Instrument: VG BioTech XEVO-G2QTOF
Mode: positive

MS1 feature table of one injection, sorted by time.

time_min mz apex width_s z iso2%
1.11 177.958 3.8e2 5 - -
1.11 321.962 7.5e2 2 - -
1.11 158.959 3.7e2 1 - -
1.11 335.941 3.2e2 1 - -
1.11 379.966 7.1e2 1 - -
1.11 130.050 6.0e2 8 - -
1.12 189.039 5.4e2 2 - -
1.12 336.980 4.0e2 2 - -
1.12 159.944 3.9e2 5 - -
1.12 310.090 3.9e2 1 - -
1.12 179.049 6.9e2 4 - -
1.12 101.023 3.3e2 3 - -
1.12 381.078 5.3e2 2 - -
1.12 309.090 4.0e2 1 - -
1.13 379.968 8.5e2 2 - -
1.13 150.058 3.1e2 2 - -
1.13 380.974 7.0e2 2 - -
1.13 130.968 3.4e2 1 - -
1.13 277.032 5.2e2 2 - -
1.13 131.033 3.3e2 5 - -
1.13 344.923 3.2e2 3 - -
1.14 277.939 6.8e2 1 - -
1.14 130.966 4.2e2 1 - -
1.14 148.063 5.8e2 1 - -
1.15 158.961 5.2e2 2 - -
1.15 407.027 3.9e2 1 - -
1.15 394.989 4.3e2 1 - -
1.15 133.032 3.7e2 1 - -
1.15 95.013 7.7e2 2 1 -
1.16 439.989 3.3e2 1 - -
1.16 131.032 3.3e2 3 - -
1.16 421.979 3.3e2 2 - -
1.17 179.050 4.5e2 1 - -
1.17 264.963 3.3e2 1 - -
1.17 394.986 7.7e2 1 - -
1.17 246.951 3.3e2 3 - -
1.17 407.018 4.1e2 0 - -
1.17 193.035 3.3e2 2 - -
1.17 439.975 5.3e2 1 - -
1.17 215.017 4.5e2 1 - -
1.18 407.025 6.0e2 1 1 -
1.18 439.991 3.6e2 2 - -
1.19 439.985 8.0e2 1 - -
1.19 245.945 3.3e2 1 - -
1.19 179.046 3.8e2 4 - -
1.19 291.956 4.7e2 1 - -
1.19 72.081 6.0e2 2 - -
1.19 391.990 5.6e2 2 - -
1.19 435.973 4.0e2 1 - -
1.20 440.978 4.5e2 2 - -
1.20 335.981 3.5e2 1 - -
1.20 409.018 3.1e2 1 - -
1.20 682.901 3.2e2 1 - -
1.20 287.983 4.2e2 1 - -
1.20 212.010 3.8e2 1 - -
1.20 309.095 3.8e2 4 - -
1.21 174.076 7.8e2 3 - -
1.21 187.985 3.4e2 4 - -
1.21 391.977 4.8e2 1 - -
1.21 431.937 3.2e2 2 - -
1.21 201.955 8.4e2 4 - -
1.21 232.991 4.2e2 2 - -
1.21 212.006 4.6e2 2 - -
1.21 440.986 4.3e2 1 - -
1.21 131.024 3.1e2 1 - -
1.21 68.997 4.2e2 1 - -
1.22 287.980 3.9e2 1 - -
1.22 177.036 3.8e2 1 - -
1.22 439.980 6.8e2 2 - -
1.22 193.034 6.5e2 3 - -
1.22 124.039 5.5e2 3 - -
1.22 215.018 5.1e2 3 - -
1.22 440.981 5.1e2 3 - -
1.23 141.960 4.8e2 1 - -
1.23 335.976 3.3e2 1 - -
1.23 439.986 6.9e2 2 - -
1.23 408.029 4.1e2 1 - -
1.23 142.124 4.6e2 1 - -
1.23 440.973 3.9e2 1 - -
1.23 231.994 3.4e2 1 - -
1.24 130.122 7.7e2 3 1 -
1.24 212.007 5.3e2 1 - -
1.24 256.076 3.6e2 1 1 -
1.24 187.987 3.5e2 1 - -
1.24 492.901 3.8e2 3 - -
1.25 172.010 4.7e2 1 - -
1.25 409.021 4.0e2 1 - -
1.25 202.953 4.1e2 1 - -
1.25 201.956 8.8e2 7 - -
1.25 347.981 3.4e2 1 - -
1.25 193.037 5.3e2 2 - -
1.26 439.993 5.0e2 1 - -
1.26 409.022 4.1e2 1 - -
1.26 215.016 6.1e2 5 - -
1.26 158.017 4.0e2 6 - -
1.27 150.061 4.6e2 1 - -
1.27 186.108 4.6e2 1 - -
1.27 391.979 3.4e2 0 - -
1.27 277.034 4.3e2 2 - -
1.27 291.953 6.1e2 2 - -
1.27 193.033 4.4e2 3 - -
1.28 112.011 3.5e2 2 - -
1.28 391.979 3.8e2 1 - -
1.29 179.047 5.8e2 1 - -
1.29 130.965 3.6e2 1 - -
1.29 287.981 3.3e2 1 - -
1.29 291.955 4.4e2 2 - -
1.29 395.980 3.5e2 1 - -
1.29 309.090 5.4e2 1 - -
1.30 187.986 3.3e2 2 - -
1.30 212.009 5.4e2 1 - -
1.30 291.950 4.7e2 1 - -
1.30 189.041 4.1e2 1 - -
1.30 348.071 6.2e2 2 - -
1.30 158.961 4.0e2 2 - -
1.31 202.949 3.2e2 1 - -
1.31 309.106 5.2e2 2 - -
1.32 439.983 4.4e2 2 - -
1.32 148.058 4.3e2 2 - -
1.32 158.958 3.2e2 1 - -
1.33 212.005 4.5e2 2 - -
1.33 133.031 8.7e2 4 - -
1.33 439.983 4.3e2 3 - -
1.33 348.072 3.9e2 2 - -
1.34 141.960 4.5e2 1 - -
1.34 202.957 3.3e2 0 - -
1.34 142.123 7.2e2 4 - -
1.35 391.986 6.1e2 3 - -
1.35 440.982 3.6e2 2 - -
1.35 172.096 3.1e2 4 - -
1.35 233.055 6.1e2 1 - -
1.35 287.979 3.4e2 2 - -
1.36 202.952 5.2e2 1 - -
1.36 158.961 4.6e2 2 - -
1.36 68.997 3.4e2 2 - -
1.36 201.956 8.4e2 11 - -
1.36 335.949 4.3e2 1 - -
1.36 291.953 5.5e2 3 - -
1.37 407.031 7.7e2 1 - -
1.37 172.094 4.5e2 1 - -
1.37 409.031 3.9e2 2 - -
1.37 141.962 4.1e2 1 - -
1.37 440.975 3.2e2 1 - -
1.38 148.060 5.0e2 6 - -
1.38 391.988 5.0e2 1 - -
1.38 162.020 8.3e2 1 - -
1.38 212.002 3.2e2 1 - -
1.38 172.012 3.2e2 1 - -
1.38 133.029 3.2e2 1 - -
1.39 141.957 3.3e2 3 - -
1.39 391.981 4.6e2 1 - -
1.39 440.980 5.4e2 3 - -
1.39 180.052 3.8e2 2 - -
1.40 291.948 3.4e2 2 - -
1.40 409.022 3.6e2 4 - -
1.41 251.070 5.2e2 5 - -
1.41 287.980 4.3e2 1 - -
1.41 130.048 4.3e2 4 - -
1.41 148.063 3.2e2 1 - -
1.41 391.989 5.9e2 1 - -
1.41 435.976 4.5e2 1 - -
1.42 407.023 6.6e2 1 - -
1.42 68.995 3.5e2 1 - -
1.42 347.978 3.5e2 1 - -
1.43 212.003 4.6e2 1 - -
1.43 391.983 5.3e2 1 - -
1.44 291.953 5.1e2 3 - -
1.44 172.010 3.2e2 1 - -
1.44 347.969 3.9e2 1 - -
1.44 439.981 6.4e2 1 - -
1.44 409.027 5.2e2 2 - -
1.44 141.958 4.5e2 3 - -
1.45 442.979 3.1e2 1 - -
1.45 68.997 4.7e2 3 - -
1.45 391.989 5.9e2 1 - -
1.45 148.059 5.4e2 1 - -
1.45 409.023 3.9e2 1 - -
1.45 347.978 3.6e2 2 - -
1.45 291.958 4.7e2 2 - -
1.45 232.989 4.1e2 2 - -
1.46 210.062 3.2e2 2 - -
1.46 233.059 4.2e2 1 - -
1.46 682.916 3.1e2 5 - -
1.46 310.082 3.6e2 1 - -
1.48 395.985 4.5e2 3 - -
1.48 439.986 6.2e2 5 - -
1.48 335.945 5.8e2 1 - -
1.48 391.988 7.0e2 2 - -
1.48 68.997 6.6e2 5 - -
1.48 190.070 3.4e2 1 - -
1.48 112.011 4.4e2 5 - -
1.49 682.913 4.1e2 3 - -
1.49 308.022 4.1e2 2 - -
1.49 131.023 3.6e2 3 - -
1.49 158.016 6.6e2 6 - -
1.49 435.978 5.4e2 4 - -
1.49 347.978 4.6e2 2 - -
1.49 87.007 3.1e2 1 - -
1.49 439.979 6.1e2 1 - -
1.49 148.031 5.5e2 1 - -
1.49 440.980 8.1e2 4 - -
1.49 409.022 7.0e2 3 - -
1.50 148.060 7.6e2 4 - -
1.50 442.982 4.5e2 1 - -
1.50 172.012 3.3e2 2 - -
1.50 131.019 3.7e2 1 - -
1.50 409.033 3.7e2 3 - -
1.51 172.095 5.2e2 2 - -
1.51 144.102 3.9e2 4 - -
1.51 408.038 3.7e2 1 - -
1.51 874.936 4.1e2 1 - -
1.51 407.018 5.8e2 1 - -
1.51 408.027 3.4e2 2 - -
1.52 148.034 3.8e2 2 - -
1.52 440.997 3.3e2 1 - -
1.52 144.105 3.6e2 0 - -
1.52 232.988 3.4e2 1 - -
1.52 172.098 4.3e2 1 - -
1.52 439.973 3.8e2 1 - -
1.53 210.062 4.2e2 2 - -
1.53 391.992 4.0e2 1 - -
1.53 308.024 3.4e2 1 - -
1.53 68.995 3.6e2 5 - -
1.53 395.984 3.7e2 1 - -
1.53 287.975 3.6e2 1 - -
1.53 201.962 3.7e2 2 - -
1.54 182.083 3.8e2 1 - -
1.54 148.060 5.5e2 7 - -
1.54 158.961 3.2e2 1 - -
1.54 391.994 3.1e2 1 - -
1.55 172.061 4.6e2 8 - -
1.55 172.010 3.2e2 2 - -
1.56 158.015 4.3e2 1 - -
1.57 335.941 8.7e2 4 1 -
1.57 291.952 5.5e2 9 - -
1.57 201.953 5.0e2 3 - -
1.62 287.978 3.5e2 1 - -
1.62 230.991 5.8e2 3 - -
1.62 130.963 3.1e2 1 - -
1.64 291.948 3.9e2 2 - -
1.64 437.980 4.9e2 2 - -
1.65 291.951 3.5e2 0 - -
1.65 393.981 6.6e2 2 - -
1.66 291.949 3.8e2 3 - -
1.66 263.958 5.4e2 3 - -
1.66 230.992 3.8e2 1 - -
1.66 335.944 6.2e2 1 - -
1.66 230.987 4.8e2 1 - -
1.67 130.967 4.6e2 1 - -
1.67 148.060 5.1e2 4 - -
1.68 201.959 3.9e2 1 - -
1.68 128.950 4.7e2 6 - -
1.69 393.981 5.3e2 1 - -
1.69 308.092 5.6e2 2 - -
1.69 230.990 4.5e2 1 - -
1.69 263.953 3.4e2 1 - -
1.69 141.958 8.0e2 12 - -
1.69 202.951 5.6e2 4 - -
1.70 393.986 5.1e2 1 - -
1.71 143.957 3.1e2 1 - -
1.71 190.071 8.0e2 4 - -
1.71 172.059 6.8e2 1 - -
1.72 393.982 3.1e2 1 - -
1.72 263.956 4.3e2 2 - -
1.73 148.061 6.0e2 3 - -
1.73 308.090 5.2e2 2 - -
1.73 230.990 4.4e2 1 - -
1.73 251.140 4.3e2 2 - -
1.73 172.060 5.2e2 1 - -
1.73 202.954 4.0e2 2 - -
1.74 308.095 6.0e2 1 - -
1.74 319.987 4.4e2 2 - -
1.74 202.951 5.0e2 1 1 -
1.74 241.154 3.1e2 1 - -
1.74 190.071 6.5e2 1 - -
1.74 111.008 5.3e2 1 - -
1.75 136.078 5.4e2 1 - -
1.75 148.059 3.3e2 2 - -
1.76 190.068 3.3e2 1 - -
1.76 175.088 3.8e2 1 - -
1.76 308.088 7.5e2 3 - -
1.76 111.005 4.0e2 1 - -
1.77 130.967 5.0e2 1 - -
1.77 241.154 4.2e2 4 - -
1.77 308.100 3.3e2 3 - -
1.77 230.985 5.2e2 2 - -
1.77 147.027 3.3e2 2 - -
1.78 136.075 6.9e2 2 - -
1.78 213.979 3.4e2 2 - -
1.78 142.122 4.1e2 0 - -
1.78 133.105 3.8e2 1 - -
1.79 175.085 4.4e2 2 - -
1.79 113.963 3.4e2 2 - -
1.79 221.092 7.5e2 3 - -
1.79 128.948 4.0e2 1 - -
1.81 165.050 3.6e2 1 - -
1.81 133.105 6.6e2 3 - -
1.81 147.029 3.8e2 2 - -
1.81 138.091 6.1e2 1 - -
1.82 307.580 3.4e2 1 - -
1.84 136.061 6.0e2 3 - -
1.84 307.086 7.1e2 1 - -
1.85 182.984 3.3e2 2 - -
1.85 202.179 3.5e2 1 - -
1.86 269.106 4.0e2 2 - -
1.87 202.951 6.0e2 1 - -
1.87 198.147 3.6e2 1 - -
1.89 186.956 3.8e2 1 - -
1.89 307.087 3.1e2 1 - -
1.90 308.091 3.5e2 2 - -
1.91 241.156 3.4e2 1 - -
1.91 130.966 7.0e2 5 - -
1.91 142.122 4.2e2 2 - -
1.91 269.150 4.1e2 1 - -
1.91 202.950 6.4e2 2 - -
1.92 284.101 4.3e2 3 - -
1.93 147.030 3.1e2 3 - -
1.93 128.950 6.3e2 8 - -
1.93 111.021 3.2e2 2 - -
1.93 130.050 3.2e2 1 - -
1.94 182.984 3.5e2 1 - -
1.94 166.086 4.6e2 4 - -
1.94 476.128 3.5e2 3 - -
1.94 202.953 4.9e2 1 - -
1.96 308.090 3.8e2 1 - -
1.96 476.119 4.3e2 1 - -
1.96 184.985 3.1e2 1 - -
1.97 130.050 3.5e2 1 - -
1.98 139.002 6.9e2 4 - -
1.98 116.053 3.2e2 1 - -
1.99 128.950 5.7e2 4 - -
1.99 186.956 4.0e2 4 - -
1.99 169.977 3.9e2 2 - -
1.99 182.984 3.8e2 7 - -
1.99 291.083 3.4e2 4 - -
1.99 605.235 4.1e2 0 - -
2.01 157.010 3.6e2 1 - -
2.01 113.963 3.3e2 2 - -
2.01 186.958 3.6e2 1 - -
2.02 221.092 7.9e2 2 - -
2.02 175.086 5.7e2 1 - -
2.03 221.092 6.3e2 1 - -
2.03 163.087 6.0e2 1 - -
2.04 168.101 6.6e2 1 - -
2.05 476.125 4.4e2 1 - -
2.05 128.949 4.4e2 1 - -
2.06 166.086 6.1e2 5 - -
2.06 182.989 3.9e2 0 - -
2.07 202.951 5.6e2 8 - -
2.07 476.126 3.1e2 3 1 -
2.07 128.951 5.0e2 6 - -
2.08 169.977 3.7e2 3 - -
2.08 120.080 3.6e2 4 - -
2.08 186.956 3.4e2 1 - -
2.08 182.986 3.8e2 2 - -
2.08 166.086 5.8e2 3 - -
2.09 605.248 5.1e2 1 - -
2.09 303.085 5.5e2 3 - -
2.11 538.138 3.6e2 2 - -
2.12 271.075 8.8e2 4 - -
2.12 209.042 3.2e2 2 - -
2.13 88.112 6.0e2 2 - -
2.13 286.140 4.7e2 1 - -
2.14 181.063 4.4e2 3 - -
2.14 460.215 3.6e2 1 - -
2.14 169.977 3.1e2 2 - -
2.16 606.243 3.8e2 3 - -
2.16 411.069 8.7e2 3 - -
2.17 127.069 6.0e2 0 - -
2.17 202.951 5.4e2 4 - -
2.17 111.020 3.8e2 2 - -
2.17 186.956 3.5e2 1 - -
2.18 166.085 3.7e2 1 - -
2.18 171.992 3.6e2 1 - -
2.19 411.060 3.2e2 1 - -
2.19 193.073 4.2e2 4 - -
2.19 355.112 5.5e2 1 - -
2.19 169.978 5.6e2 1 - -
2.19 111.018 4.3e2 1 - -
2.19 202.952 4.9e2 1 - -
2.20 467.047 3.3e2 1 - -
2.20 129.021 4.2e2 1 - -
2.21 193.069 3.6e2 1 - -
2.21 129.018 4.5e2 4 - -
2.21 171.994 3.1e2 2 - -
2.22 249.125 7.5e2 2 - -
2.22 250.129 4.9e2 1 - -
2.22 110.020 3.8e2 4 - -
2.23 123.043 6.2e2 3 - -
2.23 193.073 4.3e2 2 - -
2.24 193.069 4.5e2 3 - -
2.24 138.055 4.4e2 3 - -
2.25 163.042 5.2e2 1 - -
2.25 171.992 3.2e2 2 - -
2.25 234.114 3.3e2 1 - -
2.25 128.950 6.1e2 6 - -
2.26 209.091 3.7e2 1 - -
2.26 141.958 5.3e2 4 - -
2.26 192.067 4.5e2 2 - -
2.26 186.957 3.9e2 3 - -
